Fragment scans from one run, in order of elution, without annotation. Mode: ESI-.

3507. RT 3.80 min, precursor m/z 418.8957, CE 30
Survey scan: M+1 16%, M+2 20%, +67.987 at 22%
82.537, 33 | 141.082, 29 | 174.957, 100 | 227.572, 31

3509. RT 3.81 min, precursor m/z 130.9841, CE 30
68.998, 100 | 73.030, 58 | 102.989, 84

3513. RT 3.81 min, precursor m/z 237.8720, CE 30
66.071, 24 | 80.966, 24 | 194.907, 29 | 218.252, 27 | 237.872, 100

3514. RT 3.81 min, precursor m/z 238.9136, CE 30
72.816, 58 | 73.725, 87 | 77.413, 59 | 145.279, 62 | 194.908, 100

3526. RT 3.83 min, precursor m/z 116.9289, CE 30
73.030, 1 | 99.926, 2 | 116.929, 100

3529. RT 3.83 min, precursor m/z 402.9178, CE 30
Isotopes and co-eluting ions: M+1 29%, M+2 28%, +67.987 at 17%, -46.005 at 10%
51.702, 62 | 74.849, 44 | 129.387, 47 | 158.979, 45 | 174.957, 100 | 245.197, 49

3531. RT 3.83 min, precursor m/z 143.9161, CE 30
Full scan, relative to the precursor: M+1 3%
99.926, 100 | 100.926, 3 | 143.916, 31

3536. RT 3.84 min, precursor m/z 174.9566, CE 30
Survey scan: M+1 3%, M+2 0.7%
44.998, 21 | 118.967, 9 | 130.059, 4 | 146.962, 100 | 174.957, 9

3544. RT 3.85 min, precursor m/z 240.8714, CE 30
66.007, 18 | 68.355, 19 | 93.803, 17 | 106.868, 18 | 107.742, 17 | 240.872, 100

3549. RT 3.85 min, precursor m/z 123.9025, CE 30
43.958, 16 | 59.991, 18 | 69.097, 19 | 94.030, 27 | 109.850, 15 | 123.903, 100

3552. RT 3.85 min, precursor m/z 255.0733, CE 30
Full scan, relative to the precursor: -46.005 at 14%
86.019, 82 | 88.889, 97 | 217.970, 100

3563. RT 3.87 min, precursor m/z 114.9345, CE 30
60.552, 7 | 66.423, 7 | 91.564, 7 | 102.989, 6 | 108.783, 8 | 114.935, 100

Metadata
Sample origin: Acinetobacter johnsonii
Acquired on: Thermo Orbitrap Exploris 120
Treatment: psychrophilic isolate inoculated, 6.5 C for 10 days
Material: sterilized milk culture
Group: psychrophile
Strain: isolate F22
Method: negative ion mode
Run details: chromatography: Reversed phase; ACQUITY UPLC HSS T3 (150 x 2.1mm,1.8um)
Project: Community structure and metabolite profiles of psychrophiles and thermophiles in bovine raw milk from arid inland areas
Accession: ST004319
